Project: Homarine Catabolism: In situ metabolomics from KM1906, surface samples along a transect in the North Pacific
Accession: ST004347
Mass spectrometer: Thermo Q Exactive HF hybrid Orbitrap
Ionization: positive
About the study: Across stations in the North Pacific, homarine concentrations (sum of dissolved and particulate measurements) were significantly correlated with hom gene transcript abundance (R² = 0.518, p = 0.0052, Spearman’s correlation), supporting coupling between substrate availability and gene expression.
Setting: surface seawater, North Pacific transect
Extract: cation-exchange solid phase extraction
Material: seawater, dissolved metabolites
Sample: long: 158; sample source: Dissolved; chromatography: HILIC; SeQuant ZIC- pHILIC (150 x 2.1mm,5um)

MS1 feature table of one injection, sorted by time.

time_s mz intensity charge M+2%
841 542.915 4.9e4 - -
842 262.939 5.3e4 - -
842 101.060 1.6e4 - -
843 124.041 2.0e4 - -
843 195.122 1.7e4 - -
844 102.034 1.8e4 - -
844 295.973 1.6e4 - -
845 153.091 1.9e4 - -
845 604.878 1.5e4 - -
846 479.864 1.5e4 - -
847 85.051 7.1e4 - -
847 137.057 5.3e4 - -
847 107.061 3.2e4 - -
847 106.066 3.0e4 - -
847 113.046 2.8e4 - -
847 139.050 1.7e4 - -
848 97.040 7.0e4 - -
848 96.056 6.6e4 - -
848 96.045 6.5e4 - -
848 120.056 5.3e4 - -
848 159.022 4.6e4 - -
848 69.045 4.3e4 - -
848 123.056 3.9e4 - -
848 73.040 2.1e4 - -
848 244.933 2.0e4 - -
848 108.081 1.8e4 - -
848 261.143 1.8e4 - -
848 122.060 1.7e4 - -
848 334.090 1.6e4 - -
848 398.913 1.6e4 - -
848 362.929 1.5e4 - -
848 274.910 1.5e4 - -
848 125.096 1.5e4 - -
849 300.885 4.0e4 - -
849 356.881 3.0e4 - -
849 99.067 1.6e4 - -
849 315.921 1.5e4 - -
849 234.918 5.5e4 - -
849 399.891 3.5e4 - -
849 321.914 1.8e4 - -
849 120.081 1.7e4 - -
850 478.866 4.0e4 - -
850 84.056 3.8e4 - -
850 109.076 1.7e4 - -
850 440.906 1.6e4 - -
850 110.060 1.5e4 - -
851 156.949 5.5e4 - -
851 401.887 4.1e4 - -
851 422.870 3.3e4 - -
851 124.041 2.4e4 - -
851 107.086 2.1e4 - -
851 452.881 1.8e4 - -
851 378.863 1.8e4 - -
851 71.050 1.8e4 - -
851 141.091 1.7e4 - -
852 141.113 4.3e4 - -
852 196.941 2.5e4 - -
852 232.985 2.4e4 - -
852 144.081 2.1e4 - -
852 178.123 1.8e4 - -
852 357.099 1.8e4 - -
852 107.967 1.6e4 - -
852 122.081 1.6e4 - -
852 473.898 1.4e4 - -
853 134.967 5.8e4 - -
853 141.074 1.8e4 - -
853 202.180 1.5e4 - -
854 520.837 2.3e4 - -
854 276.898 2.0e4 - -
854 442.860 1.9e4 - -
854 73.077 1.8e4 - -
854 147.080 1.5e4 - -
855 239.923 4.7e4 - -
855 420.878 4.3e4 - -
855 498.856 4.1e4 1 -
855 180.894 4.0e4 - -
855 224.979 3.7e4 - -
855 338.886 2.6e4 - -
855 238.888 2.0e4 - -
855 123.117 1.9e4 - -
855 128.082 1.8e4 - -
855 208.935 1.7e4 - -
856 204.913 6.7e4 - -
856 184.949 5.3e4 - -
856 378.905 3.8e4 - -
856 148.112 2.6e4 - -
856 270.885 2.3e4 - -
856 342.900 2.1e4 - -
856 258.967 1.9e4 - -
856 140.107 1.8e4 - -
856 102.067 1.8e4 - -
856 576.833 1.6e4 - -
857 166.916 2.3e4 - -
857 236.985 2.3e4 - -
857 354.027 2.1e4 - -
857 223.945 2.0e4 - -
858 240.956 6.7e4 - -
858 284.870 6.5e4 - -
858 218.975 6.5e4 - -
858 306.852 3.1e4 - -
